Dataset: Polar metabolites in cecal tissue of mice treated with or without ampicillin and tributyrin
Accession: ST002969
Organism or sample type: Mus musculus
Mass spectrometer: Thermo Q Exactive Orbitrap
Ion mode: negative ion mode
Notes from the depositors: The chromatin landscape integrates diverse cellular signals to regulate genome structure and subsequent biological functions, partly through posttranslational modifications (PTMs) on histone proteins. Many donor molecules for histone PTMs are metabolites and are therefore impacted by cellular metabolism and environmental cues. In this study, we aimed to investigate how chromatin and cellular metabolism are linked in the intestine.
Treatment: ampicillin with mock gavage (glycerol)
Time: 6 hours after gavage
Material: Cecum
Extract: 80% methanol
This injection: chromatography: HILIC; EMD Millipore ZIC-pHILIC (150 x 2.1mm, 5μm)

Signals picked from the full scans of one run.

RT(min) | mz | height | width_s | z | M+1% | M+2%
7.47 | 581.272 | 1.1e5 | 28 | 2 | 62 | -
7.47 | 563.162 | 8.6e4 | 22 | - | - | -
7.47 | 675.306 | 7.4e4 | 36 | - | - | -
7.47 | 558.269 | 6.6e4 | 30 | 2 | 59 | -
7.50 | 165.990 | 5.2e4 | 28 | - | - | -
7.50 | 482.255 | 6.7e4 | 41 | 1 | 18 | -
7.53 | 91.040 | 1.3e5 | 22 | - | - | -
7.53 | 698.309 | 1.2e5 | 39 | 2 | 75 | -
7.53 | 603.231 | 7.5e4 | 19 | - | - | -
7.53 | 468.239 | 5.5e4 | 30 | 2 | 47 | -
7.53 | 675.808 | 5.5e4 | 39 | - | - | -
7.56 | 117.997 | 1.1e5 | 21 | - | - | -
7.56 | 473.110 | 1.5e5 | 17 | 1 | 26 | -
7.56 | 683.094 | 7.8e4 | 13 | 1 | 33 | 10
7.56 | 709.127 | 5.8e4 | 17 | 1 | 34 | -
7.59 | 311.056 | 9.9e4 | 13 | - | - | -
7.59 | 144.067 | 7.0e4 | 45 | - | - | -
7.59 | 738.209 | 2.7e5 | 13 | 1 | 37 | 9
7.59 | 519.115 | 1.0e5 | 17 | 1 | 25 | 6
7.62 | 431.119 | 9.2e4 | 21 | - | - | -
7.62 | 166.982 | 5.6e4 | 26 | - | - | -
7.63 | 459.131 | 4.9e4 | 19 | 1 | 30 | -
7.65 | 128.035 | 3.0e5 | 17 | - | - | -
7.65 | 91.030 | 2.2e5 | 11 | - | - | -
7.65 | 61.009 | 1.7e5 | 9 | - | - | -
7.66 | 441.211 | 1.4e5 | 13 | 1 | 21 | -
7.68 | 66.010 | 2.6e5 | 7 | - | - | -
7.68 | 222.097 | 2.3e5 | 15 | - | - | -
7.68 | 122.036 | 1.3e5 | 15 | - | - | -
7.68 | 69.009 | 1.1e5 | 9 | - | - | -
7.68 | 93.010 | 7.2e4 | 9 | - | - | -
7.68 | 94.005 | 6.6e4 | 13 | - | - | -
7.68 | 67.030 | 5.0e4 | 7 | - | - | -
7.69 | 517.157 | 5.0e4 | 40 | 1 | 31 | -
7.71 | 283.061 | 2.4e5 | 17 | 1 | 19 | -
7.71 | 60.979 | 1.3e5 | 8 | - | - | -
7.74 | 61.009 | 1.6e5 | 8 | - | - | -
7.74 | 84.991 | 7.7e4 | 32 | - | - | -
7.75 | 449.187 | 5.9e4 | 72 | 1 | 23 | -
7.78 | 114.936 | 1.1e5 | 23 | - | - | -
7.78 | 164.058 | 9.8e4 | 15 | - | - | -
7.78 | 162.067 | 6.1e4 | 25 | - | - | -
7.78 | 189.078 | 6.1e4 | 21 | - | - | -
7.78 | 100.986 | 5.4e4 | 57 | - | - | -
7.78 | 138.056 | 5.1e4 | 23 | - | - | -
7.78 | 187.109 | 5.0e4 | 25 | - | - | -
7.78 | 573.274 | 1.9e5 | 36 | 2 | 60 | -
7.78 | 605.246 | 8.3e4 | 21 | 1 | 31 | -
7.78 | 561.256 | 7.8e4 | 23 | 1 | 31 | -
7.81 | 115.040 | 2.9e5 | 36 | - | - | -
7.81 | 181.072 | 6.7e4 | 25 | - | - | -
7.81 | 299.047 | 5.3e4 | 15 | - | - | -
7.81 | 596.277 | 3.2e5 | 34 | 2 | 62 | -
7.84 | 128.035 | 3.1e5 | 11 | - | - | -
7.84 | 72.985 | 1.8e5 | 8 | - | - | -
7.84 | 60.977 | 1.7e5 | 10 | - | - | -
7.87 | 116.929 | 1.6e5 | 64 | - | - | -
7.87 | 215.050 | 8.1e4 | 27 | - | - | -
7.88 | 464.171 | 8.5e4 | 13 | 1 | 20 | -
7.90 | 91.030 | 2.3e5 | 8 | - | - | -
7.90 | 66.010 | 1.8e5 | 8 | - | - | -
7.90 | 93.009 | 7.4e4 | 10 | - | - | -
7.90 | 328.151 | 5.8e4 | 15 | - | - | -
7.94 | 72.986 | 1.8e5 | 8 | - | - | -
7.94 | 97.030 | 5.3e4 | 45 | - | - | -
7.94 | 451.091 | 8.3e4 | 85 | 1 | 16 | -
7.97 | 60.978 | 1.6e5 | 8 | - | - | -
7.97 | 306.058 | 1.3e5 | 23 | - | - | -
7.97 | 159.030 | 6.6e4 | 21 | - | - | -
7.97 | 355.045 | 6.3e4 | 15 | - | - | -
7.97 | 88.988 | 5.9e4 | 33 | - | - | -
7.97 | 311.050 | 5.1e4 | 13 | - | - | -
8.00 | 84.951 | 4.0e5 | 23 | - | - | -
8.00 | 75.009 | 2.6e5 | 29 | - | - | -
8.00 | 57.034 | 2.5e5 | 102 | - | - | -
8.00 | 279.039 | 1.7e5 | 19 | - | - | -
8.00 | 59.025 | 1.4e5 | 17 | - | - | -
8.00 | 200.057 | 1.1e5 | 15 | - | - | -
8.00 | 329.021 | 6.9e4 | 17 | - | - | -
8.00 | 281.036 | 6.2e4 | 13 | - | - | -
8.00 | 60.931 | 4.9e4 | 10 | - | - | -
8.01 | 567.278 | 2.9e5 | 19 | 1 | 27 | 6
8.01 | 535.183 | 1.2e5 | 17 | 1 | 28 | 7
8.01 | 481.195 | 9.4e4 | 23 | - | - | -
8.03 | 132.057 | 4.8e5 | 40 | - | - | -
8.03 | 251.079 | 4.5e5 | 15 | 1 | 10 | -
8.03 | 91.030 | 2.8e5 | 13 | - | - | -
8.03 | 327.024 | 2.0e5 | 17 | - | - | -
8.03 | 131.037 | 1.8e5 | 13 | - | - | -
8.03 | 61.008 | 1.7e5 | 10 | - | - | -
8.03 | 107.025 | 1.7e5 | 40 | - | - | -
8.03 | 110.025 | 1.1e5 | 29 | - | - | -
8.03 | 103.015 | 9.2e4 | 17 | - | - | -
8.03 | 144.057 | 8.9e4 | 6 | - | - | -
8.03 | 296.617 | 8.8e4 | 27 | 2 | 43 | -
8.03 | 103.004 | 8.6e4 | 21 | - | - | -
8.03 | 93.010 | 8.1e4 | 13 | - | - | -
8.03 | 172.063 | 7.2e4 | 8 | - | - | -
8.03 | 97.041 | 7.1e4 | 6 | - | - | -
8.03 | 112.017 | 6.8e4 | 8 | - | - | -
8.03 | 177.078 | 6.3e4 | 12 | - | - | -
8.03 | 146.072 | 6.0e4 | 30 | - | - | -
8.03 | 435.089 | 5.6e4 | 23 | - | - | -
8.03 | 220.028 | 5.2e4 | 15 | - | - | -
8.03 | 164.047 | 4.9e4 | 10 | - | - | -
8.04 | 487.133 | 5.1e5 | 13 | 1 | 19 | 4
8.04 | 442.079 | 1.9e5 | 25 | - | - | -
8.04 | 494.122 | 1.4e5 | 15 | - | - | -
8.04 | 454.151 | 1.1e5 | 19 | 1 | 18 | 14
8.04 | 495.149 | 7.2e4 | 12 | 1 | 21 | -
8.10 | 166.030 | 9.3e4 | 21 | - | - | -
8.10 | 443.156 | 1.8e5 | 17 | 1 | 22 | -
8.10 | 631.298 | 5.5e4 | 35 | 2 | 79 | -
8.13 | 61.008 | 1.7e5 | 8 | - | - | -
8.16 | 111.009 | 3.9e5 | 19 | - | - | -
8.16 | 245.078 | 8.9e4 | 19 | - | - | -
8.16 | 84.046 | 5.9e4 | 27 | - | - | -
8.17 | 475.089 | 1.1e5 | 21 | 1 | 26 | -
8.19 | 251.104 | 5.1e4 | 23 | - | - | -
8.20 | 647.315 | 7.7e4 | 55 | - | - | -
8.22 | 213.976 | 4.2e5 | 27 | 2 | 24 | -
8.22 | 163.018 | 3.0e5 | 29 | 1 | 8 | -
8.22 | 136.007 | 6.9e4 | 29 | - | - | -
8.22 | 345.228 | 6.3e4 | 25 | - | - | -
8.23 | 469.192 | 6.8e4 | 19 | 1 | 27 | -
8.23 | 483.105 | 5.7e4 | 19 | - | - | -
8.26 | 145.052 | 4.2e5 | 30 | 1 | 6 | -
8.26 | 111.009 | 3.9e5 | 8 | - | - | -
8.26 | 91.030 | 2.8e5 | 8 | - | - | -
8.26 | 82.030 | 2.7e5 | 25 | - | - | -
8.26 | 121.052 | 2.1e5 | 17 | - | - | -
8.26 | 120.057 | 2.1e5 | 30 | - | - | -
8.26 | 134.036 | 2.1e5 | 30 | - | - | -
8.26 | 148.052 | 1.7e5 | 17 | - | - | -
8.26 | 123.056 | 1.6e5 | 61 | - | - | -
8.26 | 130.041 | 1.4e5 | 23 | - | - | -
8.26 | 118.041 | 1.4e5 | 23 | - | - | -
8.26 | 163.063 | 1.4e5 | 10 | - | - | -
8.26 | 133.052 | 1.4e5 | 19 | - | - | -
8.26 | 157.052 | 1.4e5 | 21 | - | - | -
8.26 | 122.036 | 1.3e5 | 17 | - | - | -
8.26 | 108.020 | 1.3e5 | 10 | - | - | -
8.26 | 95.025 | 1.3e5 | 30 | - | - | -
8.26 | 60.978 | 1.3e5 | 8 | - | - | -
8.26 | 147.068 | 1.2e5 | 15 | - | - | -
8.26 | 105.046 | 1.0e5 | 17 | - | - | -
8.26 | 138.067 | 9.9e4 | 44 | - | - | -
8.26 | 108.057 | 9.7e4 | 21 | - | - | -
8.26 | 149.047 | 9.6e4 | 15 | - | - | -
8.26 | 114.936 | 9.5e4 | 36 | - | - | -
8.26 | 93.009 | 9.2e4 | 6 | - | - | -
8.26 | 61.997 | 9.1e4 | 411 | - | - | -
8.26 | 134.072 | 8.8e4 | 15 | - | - | -
8.26 | 90.010 | 8.5e4 | 26 | - | - | -
8.26 | 96.057 | 7.5e4 | 17 | - | - | -
8.26 | 84.020 | 6.3e4 | 17 | - | - | -
8.26 | 146.072 | 5.8e4 | 21 | - | - | -
8.26 | 67.030 | 5.3e4 | 17 | - | - | -
8.26 | 199.025 | 5.1e4 | 15 | - | - | -
8.26 | 152.047 | 5.0e4 | 30 | - | - | -
8.26 | 189.078 | 5.0e4 | 15 | - | - | -
8.26 | 116.026 | 5.0e4 | 17 | - | - | -
8.26 | 104.026 | 5.0e4 | 15 | - | - | -
8.29 | 82.041 | 4.6e5 | 196 | - | - | -
8.29 | 92.026 | 3.7e5 | 17 | - | - | -
8.29 | 65.014 | 3.3e5 | 17 | - | - | -
8.29 | 68.014 | 2.9e5 | 10 | - | - | -
8.29 | 65.998 | 2.7e5 | 17 | - | - | -
8.29 | 66.010 | 2.4e5 | 8 | - | - | -
8.29 | 136.052 | 1.8e5 | 15 | - | - | -
8.29 | 61.008 | 1.8e5 | 10 | - | - | -
8.29 | 72.993 | 1.7e5 | 89 | - | - | -
8.29 | 69.009 | 1.3e5 | 8 | - | - | -
8.29 | 171.068 | 1.2e5 | 15 | - | - | -
8.29 | 150.067 | 1.2e5 | 26 | - | - | -
8.29 | 159.068 | 1.2e5 | 19 | - | - | -
8.29 | 186.078 | 1.0e5 | 21 | - | - | -
8.29 | 81.046 | 8.2e4 | 11 | - | - | -
8.29 | 175.063 | 7.1e4 | 15 | - | - | -
8.29 | 173.083 | 6.4e4 | 21 | - | - | -
8.29 | 121.041 | 6.4e4 | 23 | - | - | -
8.29 | 113.036 | 6.1e4 | 28 | - | - | -
8.29 | 144.057 | 5.7e4 | 21 | - | - | -
8.29 | 198.078 | 5.6e4 | 15 | - | - | -
8.29 | 162.067 | 5.3e4 | 15 | - | - | -
8.29 | 204.067 | 5.2e4 | 21 | - | - | -
8.32 | 60.977 | 1.7e5 | 13 | - | - | -
8.32 | 217.119 | 9.9e4 | 36 | - | - | -
8.32 | 157.013 | 5.5e4 | 21 | - | - | -
8.35 | 101.025 | 3.0e5 | 159 | - | - | -
8.35 | 72.986 | 1.8e5 | 44 | - | - | -
8.35 | 136.028 | 8.4e4 | 17 | - | - | -
8.35 | 293.052 | 5.8e4 | 9 | - | - | -
8.35 | 272.125 | 5.0e4 | 19 | - | - | -
8.36 | 447.094 | 3.8e5 | 19 | 1 | 24 | 5
8.36 | 778.375 | 1.4e5 | 28 | 1 | 40 | -
8.38 | 295.609 | 4.7e5 | 15 | 2 | 23 | -
8.38 | 393.085 | 1.2e5 | 17 | 1 | 25 | -
8.38 | 168.067 | 6.9e4 | 55 | - | - | -
8.38 | 114.056 | 6.8e4 | 223 | - | - | -
8.39 | 614.208 | 5.0e4 | 15 | 1 | 31 | -
8.41 | 111.009 | 4.1e5 | 7 | - | - | -
8.41 | 193.072 | 4.0e5 | 17 | 1 | 8 | -
8.41 | 61.008 | 1.8e5 | 9 | - | - | -
8.41 | 294.993 | 1.7e5 | 40 | - | - | -
8.41 | 60.978 | 1.3e5 | 6 | - | - | -
8.41 | 131.036 | 1.0e5 | 19 | - | - | -
8.41 | 93.009 | 6.5e4 | 11 | - | - | -
8.41 | 60.931 | 6.4e4 | 9 | - | - | -
8.42 | 637.142 | 3.7e5 | 26 | 1 | 33 | 9
8.44 | 201.088 | 1.4e5 | 21 | - | - | -
8.44 | 72.987 | 1.2e5 | 7 | - | - | -
8.45 | 693.132 | 8.3e4 | 15 | 1 | 32 | 10
8.45 | 457.115 | 5.9e4 | 17 | 1 | 26 | -
8.45 | 701.118 | 5.6e4 | 15 | 1 | 38 | -
8.48 | 296.100 | 1.3e5 | 21 | - | - | -
8.48 | 483.237 | 1.1e5 | 30 | 1 | 24 | -
8.51 | 371.098 | 1.5e5 | 15 | - | - | -
8.51 | 240.081 | 7.2e4 | 19 | - | - | -
8.51 | 116.007 | 5.1e4 | 55 | - | - | -
8.54 | 293.997 | 5.7e4 | 25 | - | - | -
8.54 | 670.310 | 8.3e4 | 45 | - | - | -
8.57 | 166.054 | 4.5e5 | 222 | - | - | -
8.57 | 61.008 | 1.6e5 | 6 | - | - | -
8.57 | 179.035 | 1.3e5 | 25 | - | - | -
8.57 | 91.030 | 1.3e5 | 9 | - | - | -
8.57 | 190.051 | 8.4e4 | 23 | - | - | -
8.57 | 93.010 | 5.2e4 | 17 | - | - | -
8.58 | 651.158 | 2.0e5 | 19 | 1 | 31 | 8
8.58 | 662.298 | 5.2e4 | 38 | 1 | 32 | -
8.60 | 143.035 | 4.9e4 | 112 | - | - | -
8.61 | 646.304 | 1.4e5 | 47 | 2 | 67 | -
8.63 | 61.008 | 1.7e5 | 8 | - | - | -
8.63 | 61.007 | 6.1e4 | 6 | - | - | -
8.66 | 111.009 | 4.5e5 | 8 | - | - | -
8.66 | 56.996 | 5.6e4 | 140 | - | - | -
8.67 | 669.306 | 2.6e5 | 45 | 2 | 71 | -
8.67 | 497.240 | 1.1e5 | 19 | 1 | 28 | 6
8.67 | 593.152 | 5.1e4 | 17 | - | - | -
8.70 | 60.978 | 1.6e5 | 8 | - | - | -
8.70 | 131.037 | 7.0e4 | 8 | - | - | -
8.73 | 128.035 | 3.1e5 | 53 | 1 | 9 | -
8.76 | 156.067 | 6.2e4 | 46 | - | - | -
8.76 | 272.089 | 6.1e4 | 17 | - | - | -
8.77 | 459.094 | 4.7e5 | 19 | 1 | 26 | 4
8.79 | 226.083 | 1.0e5 | 17 | - | - | -
8.80 | 528.264 | 2.2e5 | 19 | 1 | 32 | 4
8.80 | 537.198 | 6.7e4 | 19 | 1 | 33 | -
8.82 | 296.617 | 2.1e5 | 23 | 2 | 27 | -
8.82 | 61.008 | 1.6e5 | 13 | - | - | -
8.82 | 131.036 | 5.1e4 | 13 | - | - | -
8.85 | 114.936 | 8.6e4 | 13 | - | - | -
8.85 | 209.067 | 5.0e4 | 23 | - | - | -
8.89 | 184.062 | 6.1e4 | 34 | - | - | -
8.89 | 648.194 | 5.2e4 | 21 | 1 | 32 | -
8.92 | 60.977 | 1.6e5 | 23 | - | - | -
8.92 | 160.062 | 1.3e5 | 25 | - | - | -
8.92 | 168.034 | 9.8e4 | 19 | - | - | -
8.92 | 228.055 | 6.9e4 | 21 | - | - | -
8.92 | 122.036 | 6.6e4 | 13 | - | - | -
8.92 | 654.301 | 4.4e5 | 36 | 2 | 69 | -
8.95 | 188.056 | 3.3e5 | 25 | - | - | -
8.95 | 132.013 | 3.1e5 | 23 | - | - | -
8.95 | 130.051 | 1.4e5 | 13 | - | - | -
8.95 | 202.029 | 7.5e4 | 27 | - | - | -
8.95 | 136.020 | 7.4e4 | 27 | - | - | -
8.95 | 194.997 | 5.2e4 | 30 | - | - | -
8.98 | 193.024 | 6.4e4 | 127 | - | - | -
9.01 | 72.987 | 1.6e5 | 15 | - | - | -
9.01 | 60.978 | 1.5e5 | 15 | - | - | -
9.01 | 91.030 | 1.1e5 | 6 | - | - | -
9.01 | 61.009 | 1.1e5 | 8 | - | - | -
9.01 | 67.019 | 4.9e4 | 99 | - | - | -
9.05 | 59.014 | 4.5e5 | 19 | - | - | -
9.05 | 130.023 | 2.5e5 | 166 | - | - | -
9.05 | 226.996 | 7.1e4 | 25 | - | - | -
9.05 | 142.999 | 6.7e4 | 17 | - | - | -
9.05 | 456.182 | 1.1e5 | 19 | 1 | 22 | -
9.08 | 147.030 | 3.4e5 | 51 | - | - | -
9.08 | 61.008 | 1.4e5 | 13 | - | - | -
9.08 | 131.036 | 1.4e5 | 17 | - | - | -
9.08 | 130.041 | 1.4e5 | 6 | - | - | -
9.08 | 157.052 | 1.3e5 | 8 | - | - | -
9.08 | 136.052 | 1.3e5 | 17 | - | - | -
9.08 | 159.068 | 1.3e5 | 10 | - | - | -
9.08 | 148.052 | 1.2e5 | 6 | - | - | -
9.08 | 186.079 | 1.1e5 | 8 | - | - | -
9.08 | 171.068 | 9.9e4 | 10 | - | - | -
9.08 | 175.062 | 7.2e4 | 10 | - | - | -
9.08 | 144.057 | 6.2e4 | 6 | - | - | -
9.08 | 173.083 | 6.0e4 | 8 | - | - | -
9.08 | 189.078 | 6.0e4 | 13 | - | - | -
9.08 | 98.036 | 5.8e4 | 11 | - | - | -
9.08 | 607.131 | 2.7e5 | 25 | 1 | 29 | 7
9.08 | 505.099 | 1.1e5 | 19 | 1 | 24 | 6
9.08 | 602.313 | 7.1e4 | 34 | 1 | 35 | 8
9.11 | 221.030 | 1.9e5 | 28 | - | - | -
9.11 | 175.025 | 8.2e4 | 29 | - | - | -
9.11 | 154.087 | 6.4e4 | 98 | - | - | -
9.11 | 215.067 | 6.2e4 | 23 | - | - | -
9.11 | 116.035 | 5.5e4 | 129 | - | - | -
9.11 | 577.121 | 6.8e4 | 17 | 1 | 27 | -
9.14 | 111.009 | 4.3e5 | 13 | - | - | -
9.14 | 130.051 | 3.9e5 | 11 | - | - | -
9.14 | 72.987 | 1.9e5 | 17 | - | - | -
9.14 | 149.045 | 1.7e5 | 30 | - | - | -
9.14 | 123.902 | 9.0e4 | 66 | - | - | -
9.14 | 218.067 | 8.9e4 | 17 | - | - | -
9.14 | 187.109 | 7.9e4 | 21 | - | - | -
9.14 | 163.040 | 6.9e4 | 21 | - | - | -
9.15 | 560.266 | 6.7e4 | 32 | - | - | -
9.17 | 117.019 | 5.0e5 | 28 | 1 | 5 | -
9.17 | 128.010 | 4.0e5 | 129 | - | - | -
9.17 | 57.034 | 3.1e5 | 83 | - | - | -
9.17 | 173.096 | 1.4e5 | 17 | - | - | -
9.17 | 114.936 | 1.0e5 | 38 | - | - | -
9.17 | 195.051 | 5.9e4 | 32 | - | - | -
9.20 | 147.045 | 1.6e5 | 15 | - | - | -
9.20 | 142.999 | 1.2e5 | 10 | - | - | -
9.20 | 100.004 | 8.4e4 | 138 | - | - | -
9.20 | 158.119 | 6.1e4 | 21 | - | - | -
9.24 | 144.103 | 4.6e5 | 17 | 1 | 9 | -
9.24 | 132.057 | 4.0e5 | 17 | - | - | -
9.24 | 92.026 | 3.1e5 | 8 | - | - | -
9.24 | 66.010 | 2.7e5 | 6 | - | - | -
9.24 | 65.014 | 2.6e5 | 8 | - | - | -
9.24 | 68.014 | 2.5e5 | 8 | - | - | -
9.24 | 188.093 | 2.3e5 | 19 | - | - | -
9.24 | 121.052 | 2.1e5 | 8 | - | - | -
9.24 | 91.030 | 2.1e5 | 8 | - | - | -
9.24 | 65.998 | 1.9e5 | 17 | - | - | -
9.24 | 108.020 | 1.3e5 | 17 | - | - | -
9.24 | 133.052 | 1.3e5 | 8 | - | - | -
9.24 | 122.036 | 1.2e5 | 11 | - | - | -
9.24 | 144.030 | 1.1e5 | 21 | - | - | -
9.24 | 69.009 | 1.1e5 | 8 | - | - | -
9.24 | 159.068 | 1.0e5 | 17 | - | - | -
9.24 | 93.010 | 9.3e4 | 6 | - | - | -
9.24 | 131.091 | 8.9e4 | 8 | - | - | -
9.24 | 186.078 | 8.6e4 | 15 | - | - | -
9.24 | 178.072 | 8.5e4 | 17 | - | - | -
9.24 | 138.067 | 8.2e4 | 19 | - | - | -
9.24 | 81.046 | 8.2e4 | 8 | - | - | -
9.24 | 173.083 | 7.7e4 | 22 | - | - | -
9.24 | 134.072 | 6.8e4 | 15 | - | - | -
9.24 | 144.057 | 6.1e4 | 15 | - | - | -
9.24 | 162.067 | 5.6e4 | 6 | - | - | -
9.24 | 177.078 | 5.4e4 | 8 | - | - | -
9.24 | 172.063 | 5.2e4 | 11 | - | - | -
9.27 | 162.077 | 4.5e5 | 19 | 1 | 6 | -
9.27 | 116.072 | 2.3e5 | 26 | - | - | -
9.27 | 204.124 | 6.2e4 | 17 | - | - | -
9.27 | 202.109 | 6.2e4 | 23 | - | - | -
9.27 | 248.114 | 5.3e4 | 13 | - | - | -
9.27 | 160.098 | 5.0e4 | 23 | - | - | -
9.27 | 163.025 | 5.0e4 | 19 | - | - | -
9.27 | 537.666 | 8.3e4 | 26 | 2 | 49 | -
9.30 | 167.021 | 1.4e5 | 24 | - | - | -
9.30 | 159.030 | 8.1e4 | 28 | - | - | -
9.31 | 535.183 | 6.2e4 | 21 | - | - | -
9.33 | 236.114 | 1.2e5 | 15 | - | - | -
9.33 | 190.109 | 8.8e4 | 13 | - | - | -
9.36 | 171.068 | 1.3e5 | 15 | - | - | -
9.36 | 131.036 | 1.3e5 | 8 | - | - | -
9.36 | 148.052 | 1.2e5 | 9 | - | - | -
9.36 | 107.025 | 1.2e5 | 17 | - | - | -
9.36 | 157.052 | 9.9e4 | 23 | - | - | -
9.36 | 146.072 | 5.3e4 | 8 | - | - | -
9.39 | 61.008 | 1.5e5 | 11 | - | - | -
9.39 | 91.030 | 1.3e5 | 9 | - | - | -
9.39 | 105.046 | 6.7e4 | 21 | - | - | -
9.39 | 79.957 | 5.7e4 | 13 | - | - | -
9.40 | 525.666 | 5.4e4 | 24 | - | - | -
9.42 | 111.009 | 3.1e5 | 11 | - | - | -
9.42 | 281.099 | 3.0e5 | 13 | - | - | -
9.42 | 168.014 | 1.7e5 | 26 | - | - | -
9.42 | 60.978 | 1.3e5 | 11 | - | - | -
9.42 | 131.084 | 5.2e4 | 13 | - | - | -
9.43 | 513.666 | 9.6e4 | 24 | 2 | 44 | -
9.43 | 495.224 | 7.1e4 | 19 | 1 | 24 | -
9.43 | 797.358 | 6.4e4 | 13 | 1 | 41 | 19
9.45 | 297.621 | 7.9e4 | 15 | - | - | -
9.46 | 491.267 | 1.4e5 | 28 | 1 | 30 | -
9.46 | 711.321 | 8.4e4 | 13 | 1 | 36 | 12
9.49 | 62.004 | 1.1e5 | 11 | - | - | -
9.49 | 148.007 | 5.3e4 | 24 | - | - | -
9.52 | 297.614 | 1.7e5 | 17 | - | - | -
9.52 | 358.045 | 1.1e5 | 13 | - | - | -
9.52 | 383.047 | 1.0e5 | 24 | - | - | -
9.52 | 189.004 | 6.8e4 | 19 | - | - | -
9.52 | 184.098 | 5.8e4 | 15 | - | - | -
9.52 | 575.272 | 2.2e5 | 34 | 1 | 24 | -
9.52 | 500.658 | 9.3e4 | 24 | 2 | 48 | -
9.55 | 72.988 | 2.2e5 | 22 | - | - | -
9.55 | 60.977 | 1.2e5 | 9 | - | - | -
9.55 | 309.112 | 5.8e4 | 22 | - | - | -
9.55 | 514.282 | 1.9e5 | 19 | 1 | 30 | 4
9.55 | 552.269 | 1.3e5 | 32 | 2 | 61 | -
9.58 | 298.116 | 6.7e4 | 19 | - | - | -
9.58 | 616.224 | 1.6e5 | 19 | 1 | 29 | 9
